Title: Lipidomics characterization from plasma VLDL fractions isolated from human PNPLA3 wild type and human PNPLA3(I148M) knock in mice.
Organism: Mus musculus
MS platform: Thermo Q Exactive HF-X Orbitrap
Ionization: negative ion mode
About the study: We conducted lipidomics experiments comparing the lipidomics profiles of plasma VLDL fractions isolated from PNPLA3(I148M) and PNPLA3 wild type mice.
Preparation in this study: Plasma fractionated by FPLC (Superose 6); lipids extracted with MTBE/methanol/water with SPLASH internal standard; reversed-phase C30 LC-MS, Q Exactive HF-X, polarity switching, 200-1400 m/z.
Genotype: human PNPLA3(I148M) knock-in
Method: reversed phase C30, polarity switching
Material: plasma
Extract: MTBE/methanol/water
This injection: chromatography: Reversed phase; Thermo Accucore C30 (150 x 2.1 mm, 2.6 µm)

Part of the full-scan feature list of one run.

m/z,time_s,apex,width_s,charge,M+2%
253.089,1324,7.6e4,11,-,-
458.895,1325,9.8e4,44,-,-
586.838,1325,6.6e4,12,-,-
622.623,1325,6.5e4,5,-,-
490.859,1325,6.2e4,6,-,-
208.049,1326,1.0e5,10,-,-
618.868,1326,9.0e4,13,-,-
756.946,1326,8.6e4,6,-,-
622.862,1326,7.8e4,18,-,-
231.048,1326,7.7e4,12,-,-
293.103,1326,7.3e4,9,-,-
371.169,1327,8.2e4,12,-,-
429.136,1327,6.9e4,11,-,-
621.620,1328,1.6e5,48,-,-
707.694,1328,1.2e5,5,-,-
456.898,1328,1.1e5,9,-,-
229.937,1328,6.7e4,12,-,-
348.870,1329,1.2e5,7,-,-
514.454,1329,9.7e4,7,-,-
248.827,1329,9.4e4,22,-,-
492.856,1329,8.1e4,24,-,-
346.872,1330,1.3e5,6,-,-
212.911,1330,9.8e4,29,-,-
468.451,1330,9.2e4,10,-,-
224.900,1331,1.8e5,15,-,-
317.966,1331,1.1e5,41,-,-
257.940,1331,1.1e5,3,-,-
371.902,1331,1.0e5,20,-,-
426.951,1331,9.6e4,19,-,-
225.897,1331,9.2e4,11,-,-
304.127,1331,8.4e4,9,-,-
309.171,1331,7.6e4,7,-,-
574.885,1331,7.5e4,6,-,-
719.587,1332,1.1e5,10,-,-
525.471,1332,8.4e4,11,-,-
606.849,1332,8.1e4,4,-,-
367.907,1332,1.1e5,25,-,-
385.135,1332,1.0e5,10,-,-
249.116,1332,9.8e4,11,-,-
752.721,1332,8.8e4,7,-,-
542.855,1332,7.2e4,11,-,-
656.948,1332,7.0e4,6,-,-
294.952,1332,5.5e4,7,-,-
442.895,1333,1.1e5,20,-,-
358.086,1333,1.0e5,27,-,-
863.843,1333,9.7e4,12,-,-
361.148,1333,8.3e4,13,-,-
345.983,1334,6.7e4,7,-,-
570.517,1334,6.4e4,11,-,-
579.572,1335,1.3e5,11,-,-
510.882,1335,8.1e4,5,-,-
362.876,1335,7.8e4,9,-,-
384.084,1336,1.1e5,16,-,-
230.041,1336,1.1e5,231,-,-
567.537,1336,8.1e4,13,-,-
247.795,1336,6.7e4,9,-,-
239.074,1336,6.0e4,15,-,-
344.091,1337,1.1e5,62,-,-
466.945,1337,1.0e5,22,-,-
807.781,1337,8.8e4,9,-,-
584.906,1337,8.2e4,16,-,-
713.620,1338,1.1e5,22,-,-
539.505,1338,9.3e4,21,-,-
756.946,1338,8.0e4,9,-,-
248.730,1339,1.3e5,16,-,-
677.682,1339,1.2e5,9,-,-
269.140,1339,9.0e4,5,-,-
454.435,1339,7.9e4,19,-,-
625.577,1340,9.7e4,50,-,-
257.125,1340,8.2e4,25,-,-
250.981,1340,1.3e5,91,-,-
724.690,1340,1.2e5,42,-,-
221.154,1340,1.0e5,21,-,-
508.894,1340,9.6e4,16,-,-
482.467,1340,9.1e4,34,-,-
204.970,1340,9.0e4,27,-,-
224.904,1341,1.9e5,29,-,-
623.599,1341,1.0e5,20,-,-
522.911,1341,9.2e4,9,-,-
249.150,1341,8.6e4,15,-,-
702.589,1341,8.4e4,9,-,-
286.116,1341,8.2e4,5,-,-
594.964,1342,1.0e5,83,-,-
891.873,1342,7.7e4,10,-,-
542.855,1343,9.2e4,12,-,-
212.911,1344,8.6e4,8,-,-
407.146,1344,7.5e4,8,-,-
250.160,1345,9.0e4,20,-,-
588.835,1345,8.4e4,7,-,-
579.573,1345,8.4e4,10,-,-
244.107,1346,1.0e5,15,-,-
231.048,1346,7.4e4,11,-,-
315.142,1346,6.0e4,6,-,-
386.130,1347,9.7e4,15,-,-
636.638,1347,8.2e4,14,-,-
457.167,1347,7.7e4,11,-,-
383.354,1347,7.2e4,9,-,-
535.935,1347,6.1e4,8,-,-
262.075,1348,1.9e5,7,-,-
472.911,1348,6.7e4,18,-,-
213.099,1348,8.2e4,29,-,-
249.023,1349,1.1e5,7,-,-
426.985,1349,1.1e5,25,-,-
229.937,1349,1.1e5,6,-,-
521.914,1349,1.0e5,44,-,-
293.103,1349,9.8e4,6,-,-
644.961,1349,6.3e4,18,-,-
668.627,1350,1.7e5,129,-,-
696.658,1350,1.4e5,19,-,-
236.930,1351,1.3e5,21,-,-
257.939,1351,1.2e5,20,-,-
578.870,1351,8.8e4,6,-,-
467.948,1351,8.7e4,11,-,-
514.455,1351,8.4e4,14,-,-
279.121,1351,8.0e4,9,-,-
304.126,1351,7.7e4,9,-,-
486.952,1351,7.4e4,10,-,-
300.976,1352,1.4e5,9,-,-
756.945,1352,1.1e5,11,-,-
456.898,1352,1.0e5,23,-,-
565.558,1352,9.7e4,8,-,-
572.888,1352,7.3e4,14,-,-
331.113,1353,1.1e5,15,-,-
506.873,1353,7.8e4,14,-,-
542.486,1354,1.2e5,36,-,-
307.109,1354,9.7e4,11,-,-
208.049,1354,8.7e4,11,-,-
585.535,1354,8.0e4,10,-,-
620.864,1354,7.8e4,12,-,-
229.108,1354,7.9e4,17,-,-
705.714,1355,9.1e4,6,-,-
588.836,1355,8.3e4,8,-,-
237.088,1355,7.4e4,15,-,-
219.098,1355,6.0e4,5,-,-
448.968,1355,5.9e4,6,-,-
269.140,1356,8.2e4,4,-,-
334.997,1356,8.0e4,5,-,-
341.158,1356,7.8e4,10,-,-
557.834,1357,1.9e5,4,-,-
348.870,1357,1.3e5,6,-,-
250.981,1357,1.2e5,9,-,-
779.749,1357,1.2e5,29,-,-
231.048,1357,6.4e4,8,-,-
863.844,1358,8.9e4,17,-,-
229.937,1358,8.8e4,8,-,-
485.162,1358,7.5e4,4,-,-
814.602,1359,1.5e5,48,-,-
544.967,1359,9.6e4,20,-,-
542.855,1359,9.4e4,10,-,-
265.148,1359,8.7e4,14,-,-
212.911,1360,1.2e5,8,-,-
625.577,1360,1.1e5,17,-,-
301.525,1360,9.1e4,4,-,-
243.060,1361,1.2e5,58,-,-
249.116,1361,1.0e5,6,-,-
247.094,1361,9.4e4,12,-,-
510.497,1363,1.2e5,8,-,-
486.423,1363,1.1e5,44,-,-
529.471,1363,1.1e5,18,-,-
315.143,1363,9.6e4,19,-,-
521.914,1364,1.6e5,13,-,-
539.505,1364,1.4e5,26,-,-
586.838,1364,1.1e5,40,-,-
300.976,1364,9.9e4,8,-,-
393.130,1364,9.4e4,10,-,-
362.876,1364,9.2e4,11,-,-
635.636,1365,1.9e5,8,1,-
446.907,1365,1.8e5,7,-,-
677.683,1365,1.8e5,11,-,-
414.125,1365,1.8e5,8,-,-
522.911,1365,1.7e5,22,-,-
334.998,1365,1.7e5,9,-,-
396.891,1365,1.7e5,6,-,-
607.605,1365,1.7e5,17,-,-
469.914,1365,1.5e5,10,-,-
679.662,1365,1.5e5,25,-,-
401.926,1365,1.4e5,9,-,-
343.926,1365,1.4e5,5,-,-
304.127,1365,1.4e5,19,-,-
400.910,1365,1.4e5,7,-,-
557.917,1365,1.3e5,7,-,-
257.125,1365,1.3e5,26,-,-
399.150,1365,1.3e5,10,-,-
267.010,1365,1.3e5,14,-,-
246.121,1365,1.2e5,15,-,-
208.049,1365,1.2e5,12,-,-
715.614,1365,1.2e5,8,-,-
244.107,1365,1.1e5,32,-,-
471.146,1365,1.1e5,11,-,-
556.871,1365,1.1e5,21,-,-
375.164,1365,9.9e4,20,-,-
341.158,1365,9.0e4,11,-,-
494.853,1365,8.4e4,5,-,-
264.934,1366,2.0e5,9,-,-
421.943,1366,1.9e5,6,-,-
333.939,1366,1.9e5,10,-,-
705.715,1366,1.9e5,10,-,-
435.894,1366,1.8e5,6,-,-
371.902,1366,1.8e5,18,-,-
428.102,1366,1.7e5,15,-,-
367.907,1366,1.7e5,9,-,-
535.935,1366,1.7e5,9,-,-
218.078,1366,1.6e5,26,-,-
265.951,1366,1.6e5,6,-,-
579.573,1366,1.5e5,16,-,-
567.537,1366,1.4e5,10,-,-
514.894,1366,1.4e5,6,-,-
1011.872,1366,1.3e5,8,-,-
303.132,1366,1.3e5,9,-,-
277.072,1366,1.3e5,6,-,-
536.886,1366,1.2e5,7,-,-
225.897,1366,1.2e5,26,-,-
470.973,1366,1.2e5,4,-,-
414.985,1366,1.1e5,4,-,-
507.876,1366,1.1e5,8,-,-
317.966,1366,1.1e5,55,-,-
294.098,1366,1.1e5,10,-,-
407.145,1366,1.0e5,5,-,-
719.588,1366,9.9e4,11,-,-
258.121,1366,9.4e4,9,-,-
227.115,1366,7.9e4,10,-,-
308.916,1367,1.9e5,10,-,-
663.667,1367,1.9e5,18,1,-
346.998,1367,1.8e5,8,-,-
454.435,1367,1.8e5,18,-,-
301.077,1367,1.7e5,4,-,-
455.152,1367,1.6e5,26,-,-
511.474,1367,1.5e5,36,-,-
292.090,1367,1.5e5,11,-,-
489.931,1367,1.5e5,7,-,-
273.121,1367,1.4e5,108,-,-
376.904,1367,1.4e5,5,-,-
341.108,1367,1.4e5,5,-,-
439.889,1367,1.4e5,10,-,-
733.746,1367,1.4e5,6,-,-
707.693,1367,1.3e5,9,-,-
500.907,1367,1.3e5,25,-,-
362.941,1367,1.2e5,4,-,-
727.601,1367,1.2e5,16,-,-
301.526,1367,1.1e5,57,-,-
391.898,1367,1.1e5,7,-,-
250.160,1367,1.0e5,45,-,-
372.127,1367,1.0e5,57,-,-
262.124,1367,9.8e4,16,-,-
264.095,1367,9.7e4,17,-,-
208.072,1367,8.1e4,16,-,-
426.404,1367,7.9e4,12,-,-
649.651,1368,1.9e5,9,1,-
278.111,1368,1.9e5,15,-,-
565.557,1368,1.8e5,14,-,-
551.542,1368,1.8e5,11,-,-
314.109,1368,1.7e5,12,-,-
317.082,1368,1.7e5,30,-,-
253.089,1368,1.6e5,14,-,-
294.952,1368,1.5e5,8,-,-
713.620,1368,1.5e5,18,1,-
852.965,1368,1.4e5,12,-,-
296.890,1368,1.4e5,5,-,-
294.179,1368,1.4e5,47,-,-
262.989,1368,1.4e5,24,-,-
400.109,1368,1.3e5,12,-,-
332.923,1368,1.2e5,12,-,-
229.050,1368,1.2e5,10,-,-
735.725,1368,1.2e5,7,-,-
276.104,1368,1.1e5,37,-,-
323.910,1368,1.1e5,5,-,-
364.878,1368,1.1e5,3,-,-
361.148,1368,1.0e5,23,-,-
247.795,1368,9.9e4,19,-,-
371.169,1368,9.8e4,37,-,-
594.592,1368,9.3e4,6,-,-
578.870,1368,2.0e5,7,-,-
204.970,1368,1.7e5,14,-,-
651.631,1368,1.6e5,11,-,-
595.569,1368,1.5e5,14,-,-
593.589,1368,1.4e5,28,-,-
691.698,1368,1.4e5,20,-,-
386.130,1368,1.3e5,14,-,-
482.466,1368,1.3e5,11,-,-
315.104,1368,1.2e5,5,-,-
623.600,1368,1.2e5,8,-,-
286.116,1368,1.1e5,15,-,-
646.858,1368,1.1e5,6,-,-
458.895,1368,1.1e5,37,-,-
432.865,1368,1.1e5,5,-,-
323.036,1368,1.0e5,8,-,-
339.200,1368,9.0e4,10,-,-
485.162,1368,8.1e4,19,-,-
455.411,1369,1.6e5,28,-,-
762.602,1369,1.6e5,62,-,-
456.898,1369,1.0e5,24,-,-
714.845,1369,6.8e4,9,-,-
212.911,1370,1.7e5,3,-,-
514.454,1370,1.1e5,23,-,-
329.158,1370,1.0e5,33,-,-
572.822,1370,8.8e4,8,-,-
202.918,1370,6.7e4,8,-,-
457.389,1371,1.9e5,173,-,-
249.150,1371,1.3e5,23,-,-
536.864,1372,1.6e5,21,-,-
221.154,1372,1.2e5,40,-,-
529.473,1372,1.0e5,5,-,-
219.098,1372,8.0e4,6,-,-
594.964,1375,1.2e5,19,-,-
492.856,1375,1.1e5,20,-,-
269.140,1376,1.4e5,12,-,-
250.981,1376,1.2e5,24,-,-
625.577,1376,1.1e5,43,-,-
227.115,1376,7.0e4,6,-,-
780.752,1376,9.8e4,10,-,-
863.843,1376,8.8e4,9,-,-
365.135,1377,9.2e4,19,-,-
472.936,1378,1.2e5,16,-,-
426.951,1378,1.1e5,52,-,-
572.888,1378,8.6e4,11,-,-
248.730,1379,1.5e5,9,-,-
525.471,1379,9.4e4,15,-,-
427.157,1379,8.8e4,17,-,-
390.871,1379,8.4e4,5,-,-
736.586,1381,1.0e5,8,-,-
258.121,1381,9.5e4,7,-,-
384.083,1381,9.0e4,6,-,-
508.894,1381,8.5e4,17,-,-
426.985,1382,1.1e5,51,-,-
257.939,1382,1.0e5,35,-,-
696.658,1383,1.5e5,20,-,-
521.914,1383,1.3e5,5,-,-
315.082,1383,1.1e5,27,-,-
752.721,1383,1.0e5,26,-,-
719.587,1383,9.8e4,6,-,-
490.858,1383,9.5e4,9,-,-
346.872,1384,1.9e5,6,-,-
891.875,1384,1.0e5,10,-,-
229.937,1384,9.2e4,5,-,-
212.911,1384,8.7e4,12,-,-
362.876,1384,8.0e4,14,-,-
385.134,1384,7.8e4,6,-,-
212.988,1384,6.8e4,8,-,-
247.094,1384,1.1e5,32,-,-
208.072,1384,9.5e4,6,-,-
249.115,1385,1.2e5,10,-,-
265.148,1385,7.4e4,4,-,-
807.781,1386,1.3e5,69,-,-
378.918,1386,8.8e4,10,-,-
231.048,1386,8.4e4,6,-,-
357.116,1387,1.5e5,26,-,-
724.690,1387,1.2e5,54,-,-
243.060,1388,1.2e5,18,-,-
248.730,1389,1.2e5,9,-,-
308.916,1389,7.3e4,5,-,-
835.812,1390,1.1e5,57,-,-
315.143,1390,1.0e5,8,-,-
570.518,1390,8.0e4,5,-,-
649.651,1390,7.4e4,7,-,-
863.844,1391,1.0e5,22,-,-
229.108,1391,6.1e4,16,-,-
334.998,1391,8.3e4,6,-,-
663.667,1391,8.2e4,12,-,-
250.964,1392,1.2e5,24,-,-
249.150,1392,9.6e4,22,-,-
385.135,1392,6.6e4,10,-,-
246.977,1392,6.0e4,10,-,-
572.888,1394,7.7e4,21,-,-
300.132,1394,6.6e4,10,-,-
494.971,1395,9.2e4,13,-,-
588.835,1396,8.1e4,4,-,-
262.124,1397,8.6e4,4,-,-
606.849,1397,7.6e4,11,-,-
225.897,1398,9.6e4,20,-,-
297.153,1398,8.5e4,9,-,-
262.990,1398,8.4e4,19,-,-
231.048,1398,7.8e4,7,-,-
557.503,1398,6.3e4,17,-,-
331.113,1398,9.6e4,11,-,-
793.630,1399,1.2e5,43,-,-
219.098,1399,1.0e5,21,-,-
224.901,1400,1.6e5,17,-,-
736.586,1400,1.2e5,29,-,-
486.423,1400,1.0e5,4,-,-
286.116,1400,8.3e4,9,-,-
557.834,1401,1.8e5,9,-,-
248.830,1401,1.3e5,120,-,-
677.682,1401,1.2e5,4,-,-
456.898,1401,1.1e5,11,-,-
402.985,1401,8.2e4,27,-,-
506.871,1401,7.4e4,13,-,-
570.518,1401,7.3e4,4,-,-
511.474,1402,1.0e5,31,-,-
247.795,1402,8.3e4,8,-,-
384.084,1403,9.7e4,22,-,-
691.698,1403,7.1e4,6,-,-
383.354,1403,6.9e4,9,-,-
362.876,1403,5.9e4,7,-,-
640.596,1404,1.9e5,78,-,-
250.981,1404,1.2e5,24,-,-
334.997,1404,8.3e4,10,-,-
724.874,1404,7.1e4,10,-,-
386.130,1405,9.1e4,9,-,-
231.049,1405,8.4e4,6,-,-
202.918,1405,7.1e4,11,-,-
